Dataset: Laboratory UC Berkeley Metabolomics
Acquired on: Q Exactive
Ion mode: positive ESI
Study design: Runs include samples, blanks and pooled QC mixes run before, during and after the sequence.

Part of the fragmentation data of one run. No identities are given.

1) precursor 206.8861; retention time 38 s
84.9598 = 12
87.0441 = 10
103.9904 = 6
116.0531 = 8
122.9247 = 100
124.9227 = 8
138.9647 = 7
156.9748 = 54
161.0401 = 5
174.9856 = 19
179.9909 = 23
183.9226 = 6
184.9700 = 83
185.9216 = 8
201.9333 = 8
202.9804 = 26

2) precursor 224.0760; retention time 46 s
73.0287 = 9
89.0597 = 4
93.0699 = 5
116.9663 = 23
130.9823 = 4
137.9646 = 10
142.9821 = 66
144.9614 = 13
144.9977 = 18
154.9418 = 13
155.9750 = 15
156.9976 = 8
165.0549 = 4
171.0132 = 65
172.0131 = 5
172.9524 = 15
172.9928 = 5
173.0288 = 13
177.9569 = 8
184.9701 = 5
197.0291 = 4
199.0449 = 76
200.0459 = 6
200.9726 = 8
201.0242 = 11
201.0606 = 100
202.0617 = 10

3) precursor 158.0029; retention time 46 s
55.9349 = 8
72.0810 = 5
72.9374 = 6
78.9972 = 25
90.9477 = 4
97.0076 = 41
97.0648 = 5
106.9920 = 100
111.9684 = 4
112.0758 = 4
113.9639 = 49
117.9905 = 4
125.0028 = 88
128.9509 = 12
131.0818 = 7
131.9747 = 7
135.9458 = 6

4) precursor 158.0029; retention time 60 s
55.9348 = 14
56.9427 = 4
72.0811 = 4
72.9374 = 13
78.9972 = 21
88.9686 = 4
90.9478 = 11
90.9767 = 5
97.0077 = 39
97.0649 = 4
106.9921 = 100
111.9684 = 8
113.9639 = 82
125.0028 = 83
128.9510 = 35
131.1182 = 6
131.9745 = 17
135.9458 = 9
141.9590 = 7
146.9615 = 8

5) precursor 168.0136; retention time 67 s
80.9451 = 4
84.9598 = 100
89.0597 = 15
102.9704 = 13
109.0652 = 8
116.9663 = 26
128.0195 = 8
139.9824 = 8
142.9820 = 60
144.9976 = 33
146.0300 = 6
151.0967 = 8
168.0135 = 9

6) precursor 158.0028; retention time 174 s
55.9348 = 51
70.9581 = 7
72.9373 = 16
78.9972 = 23
88.9684 = 18
89.9397 = 5
90.9477 = 18
90.9766 = 13
97.0076 = 36
106.9920 = 100
107.9505 = 19
113.9638 = 19
125.0027 = 92
125.9612 = 12
128.9509 = 86
131.9747 = 7
135.9456 = 42
146.9615 = 24
153.9557 = 7

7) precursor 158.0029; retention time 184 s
55.9349 = 50
70.9582 = 5
72.0811 = 6
72.9374 = 14
78.9972 = 21
88.9684 = 13
90.9477 = 13
90.9766 = 18
97.0076 = 44
97.0647 = 5
106.9920 = 100
107.9504 = 14
113.9638 = 27
125.0027 = 88
125.9612 = 8
128.9510 = 80
131.9743 = 8
135.9457 = 37
146.9615 = 18
153.9560 = 8

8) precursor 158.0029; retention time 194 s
55.9349 = 46
70.9581 = 5
72.0810 = 7
72.9373 = 12
78.9971 = 25
88.9684 = 15
90.9477 = 12
90.9766 = 22
97.0076 = 39
97.0648 = 5
106.9920 = 100
107.9505 = 13
113.9639 = 18
125.0027 = 91
125.9611 = 10
128.9509 = 70
131.9745 = 6
135.9457 = 30
146.9615 = 17
153.9562 = 10

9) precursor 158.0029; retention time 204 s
55.9349 = 37
70.9581 = 5
72.0810 = 7
72.9374 = 10
78.9972 = 25
88.9684 = 12
89.9398 = 5
90.9476 = 10
90.9766 = 21
97.0076 = 40
106.9920 = 100
107.9505 = 14
113.9639 = 18
125.0027 = 91
125.9612 = 7
128.9509 = 58
131.9747 = 6
135.9457 = 32
146.9615 = 16
153.9560 = 6

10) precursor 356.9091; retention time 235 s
63.0387 = 4
64.9777 = 6
89.0599 = 5
90.9766 = 100
101.0094 = 6
131.0474 = 6
142.9327 = 6
220.9346 = 65
270.2602 = 6
288.9215 = 25

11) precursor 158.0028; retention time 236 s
55.9348 = 30
70.9581 = 5
72.0810 = 12
72.9373 = 9
78.9972 = 22
88.9683 = 9
90.9476 = 10
90.9766 = 39
97.0076 = 38
106.9920 = 100
107.9504 = 8
113.9639 = 14
125.0027 = 89
125.9612 = 5
128.9509 = 50
131.9745 = 6
135.9457 = 22
146.9616 = 11
153.9560 = 6

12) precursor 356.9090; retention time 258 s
60.8980 = 5
90.9766 = 100
99.0914 = 5
107.9890 = 5
117.9402 = 6
189.8213 = 7
207.9152 = 7
220.9346 = 70
220.9450 = 9
288.9219 = 23

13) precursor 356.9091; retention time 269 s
60.9147 = 4
63.0462 = 5
81.0370 = 4
90.9766 = 100
220.9348 = 68
273.3415 = 5
288.9218 = 30

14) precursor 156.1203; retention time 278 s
75.0264 = 4
77.0419 = 10
78.9973 = 4
87.0624 = 15
93.0366 = 6
97.0076 = 9
105.0731 = 100
106.0729 = 5
106.0766 = 5
106.9920 = 24
115.0938 = 7
125.0027 = 28
133.1045 = 30

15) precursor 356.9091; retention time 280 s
58.0656 = 5
64.9777 = 5
73.8757 = 5
87.0925 = 5
89.0597 = 6
90.9766 = 100
91.8878 = 11
109.1343 = 5
164.1673 = 5
166.1393 = 7
169.0002 = 7
220.9345 = 76
244.8720 = 6
288.9217 = 40
346.3640 = 6

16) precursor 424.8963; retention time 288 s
64.9535 = 6
66.9976 = 5
90.9766 = 100
143.9505 = 7
172.8810 = 7
192.8901 = 7
220.9346 = 63
220.9452 = 11
236.2284 = 8
288.1551 = 15
288.9225 = 14
290.0437 = 8
348.8829 = 7
406.2160 = 7
422.6915 = 7

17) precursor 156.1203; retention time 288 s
77.0419 = 8
87.0625 = 12
93.0366 = 8
97.0076 = 7
105.0731 = 100
106.0726 = 6
106.9920 = 16
115.0938 = 9
125.0027 = 15
133.1046 = 27

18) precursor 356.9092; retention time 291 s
63.9078 = 4
90.9766 = 100
106.8726 = 4
123.8756 = 4
167.8432 = 5
210.7756 = 5
220.9343 = 57
288.9221 = 21

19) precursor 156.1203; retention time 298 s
77.0419 = 11
87.0625 = 16
93.0366 = 6
105.0731 = 100
106.0727 = 6
106.0764 = 6
106.9920 = 9
115.0938 = 9
125.0028 = 8
133.1045 = 27

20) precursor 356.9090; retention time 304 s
50.9260 = 4
64.9777 = 5
75.9993 = 5
90.9766 = 100
125.0060 = 5
220.9344 = 68
221.9376 = 5
288.9220 = 23

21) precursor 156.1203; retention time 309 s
77.0419 = 10
87.0625 = 15
93.0366 = 8
105.0731 = 100
106.0727 = 5
106.0764 = 4
106.9920 = 6
115.0939 = 8
125.0027 = 5
133.1046 = 28

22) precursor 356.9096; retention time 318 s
50.9749 = 4
56.0560 = 4
62.8861 = 4
65.0226 = 4
65.0369 = 4
90.9766 = 100
220.9347 = 65
236.2277 = 5
265.3161 = 6
265.3300 = 7
288.9224 = 23

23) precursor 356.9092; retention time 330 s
90.9766 = 100
128.1438 = 5
220.9344 = 63
288.9216 = 26
314.7196 = 5

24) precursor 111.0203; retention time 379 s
70.0654 = 4
72.9373 = 6
77.9989 = 25
87.0041 = 100
88.0043 = 84
89.0020 = 33
90.9476 = 5
96.0094 = 7
97.0095 = 25
98.0072 = 13

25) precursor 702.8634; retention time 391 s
90.9766 = 37
91.8881 = 11
158.9641 = 54
161.1873 = 4
226.9515 = 100
227.9552 = 4
362.9248 = 4
644.2860 = 4

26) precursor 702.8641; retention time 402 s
90.9766 = 54
107.8865 = 5
142.0580 = 4
158.9640 = 60
196.2257 = 4
226.9515 = 100
246.9548 = 5
362.9252 = 9
420.1615 = 4
463.8640 = 5

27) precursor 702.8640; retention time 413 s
90.9766 = 48
158.9640 = 50
226.9514 = 100
227.9556 = 5
362.9264 = 6
443.7452 = 4

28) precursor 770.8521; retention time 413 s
61.0560 = 5
72.9091 = 4
90.9766 = 35
91.8878 = 19
126.8489 = 5
158.9640 = 56
202.1825 = 7
226.9514 = 100
362.9263 = 14
417.7613 = 5
473.5331 = 5
510.9854 = 6
621.0867 = 6
704.6156 = 6

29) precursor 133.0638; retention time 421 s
65.0263 = 8
66.0342 = 4
72.0811 = 5
79.9968 = 5
88.0217 = 7
89.0020 = 100
90.0007 = 14
91.0005 = 4
92.0368 = 10
93.0448 = 12
94.0526 = 5
98.0073 = 33
99.0061 = 12
107.0603 = 4
117.9597 = 41
133.0638 = 47

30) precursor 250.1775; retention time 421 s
57.0704 = 12
64.9866 = 4
90.9767 = 5
91.8893 = 5
95.9496 = 4
107.0492 = 100
137.0502 = 5
149.0600 = 26
182.8952 = 7
193.0831 = 8
250.1778 = 52

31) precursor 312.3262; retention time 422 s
60.9594 = 6
74.1057 = 6
74.9848 = 6
85.9967 = 5
90.9767 = 25
107.9669 = 18
123.0417 = 7
123.1401 = 6
130.9608 = 6
165.0012 = 6
168.1681 = 6
175.8109 = 8
187.9655 = 6
189.8091 = 7
232.2197 = 7
259.0587 = 7
312.3263 = 100

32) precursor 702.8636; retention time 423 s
90.9766 = 63
158.9640 = 80
226.9516 = 100
227.9540 = 4
294.9384 = 5
362.9265 = 13
434.9359 = 4

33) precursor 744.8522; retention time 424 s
64.9778 = 57
89.0597 = 10
90.9766 = 10
91.0383 = 4
91.8871 = 17
193.1202 = 5
200.9526 = 100
221.2401 = 4
226.9518 = 9
291.2554 = 5
336.9272 = 16
566.6058 = 7

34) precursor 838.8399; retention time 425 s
57.0870 = 4
74.9529 = 5
82.9978 = 5
84.9103 = 4
90.9766 = 49
130.0511 = 6
158.9640 = 52
203.2592 = 5
226.9514 = 100
327.8806 = 5
358.2366 = 5
362.9259 = 11
534.8233 = 5
779.7734 = 6
823.2920 = 7

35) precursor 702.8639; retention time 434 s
90.9766 = 67
158.9641 = 55
226.9515 = 100
227.9548 = 4
362.9264 = 9

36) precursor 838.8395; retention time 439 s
50.0566 = 5
83.9810 = 6
90.9766 = 59
91.8874 = 16
158.9642 = 52
162.8756 = 6
226.9515 = 100
353.6568 = 6
356.9023 = 6
362.9256 = 9
401.0413 = 6
430.9136 = 13
446.8557 = 6
452.0272 = 8
811.5712 = 7

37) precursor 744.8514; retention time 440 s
63.8950 = 6
64.9777 = 66
100.9237 = 6
158.9639 = 8
170.8634 = 7
200.9528 = 100
221.9939 = 7
260.7886 = 7
308.2202 = 7
331.3710 = 6
336.9269 = 33

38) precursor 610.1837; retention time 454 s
64.9778 = 11
73.0470 = 85
91.0573 = 100
91.8884 = 4
92.0568 = 7
149.0450 = 32
167.0555 = 34
200.9526 = 17
221.0843 = 46
222.0842 = 5
225.0429 = 8
239.0949 = 49
240.0950 = 9
268.9779 = 13
281.0514 = 10
285.0097 = 70
286.0099 = 13
287.0078 = 5
299.0615 = 47
300.0630 = 10
303.0201 = 5
344.9770 = 9
355.0697 = 74
356.0710 = 24
357.0684 = 5
418.9941 = 9

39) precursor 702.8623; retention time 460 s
59.0812 = 4
73.9791 = 4
90.9766 = 69
98.9872 = 5
112.0759 = 4
125.0610 = 4
158.9640 = 73
187.0521 = 5
226.9514 = 100
362.9268 = 12
385.3039 = 5
526.5120 = 5

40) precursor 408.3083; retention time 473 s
81.0186 = 100
94.0263 = 33
108.0420 = 10
122.0577 = 7
136.0736 = 13
150.0891 = 11
164.1047 = 12
178.1204 = 14
192.1363 = 10
206.1518 = 11
220.1672 = 4
221.1749 = 19
236.1621 = 8
248.1621 = 6
250.1776 = 70
251.1809 = 8
266.1724 = 21

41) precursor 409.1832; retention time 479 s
57.0703 = 27
59.9906 = 13
81.0186 = 4
116.0529 = 47
172.1154 = 100
173.1192 = 9
204.0876 = 16

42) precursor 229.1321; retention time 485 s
65.0263 = 5
67.0294 = 5
81.0448 = 5
91.8884 = 7
95.0856 = 4
106.0400 = 22
110.0715 = 4
122.0716 = 7
146.0716 = 5
147.0667 = 58
147.0791 = 14
148.0698 = 6
148.0870 = 7
149.0823 = 8
161.0817 = 7
163.0977 = 5
187.0981 = 33
188.0938 = 24
188.1060 = 100
189.1017 = 5
189.1093 = 8
202.1091 = 5
206.1038 = 4
229.1296 = 4

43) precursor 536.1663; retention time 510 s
73.0470 = 24
91.0573 = 21
149.0450 = 42
167.0555 = 42
221.0844 = 8
223.0637 = 6
225.0429 = 7
239.0949 = 8
281.0509 = 27
282.0510 = 6
283.0303 = 6
299.0616 = 100
300.0619 = 22
301.0582 = 8
344.9764 = 10
359.0284 = 6
415.0364 = 5

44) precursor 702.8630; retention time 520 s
90.9766 = 52
158.9640 = 59
226.9514 = 100
227.9552 = 4
362.9265 = 11

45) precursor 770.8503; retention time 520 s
90.9766 = 47
91.8885 = 6
158.9640 = 48
226.9514 = 100
362.9270 = 9

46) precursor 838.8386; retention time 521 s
90.9766 = 44
158.9640 = 51
226.9514 = 100
362.9263 = 11

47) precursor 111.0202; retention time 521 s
78.9991 = 5
87.0041 = 16
88.0042 = 100
89.0019 = 45
97.0095 = 29
98.0072 = 12

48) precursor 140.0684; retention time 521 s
57.9352 = 6
72.9374 = 3
74.0966 = 58
75.1000 = 3
98.0713 = 6
98.9613 = 12
112.9669 = 2
113.9638 = 7
114.0890 = 3
116.9720 = 42
118.9675 = 8
122.0714 = 2
140.0685 = 100

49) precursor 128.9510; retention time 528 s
77.9989 = 24
86.0064 = 7
87.0041 = 100
96.0093 = 6
111.9684 = 4
113.9638 = 68

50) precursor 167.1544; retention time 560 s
84.9598 = 100
89.0597 = 7
102.9704 = 12
125.9865 = 5
167.1544 = 22

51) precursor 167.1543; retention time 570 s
84.9598 = 100
89.0597 = 9
102.9703 = 11
128.0196 = 4
143.9969 = 4
151.0967 = 5
167.1544 = 21
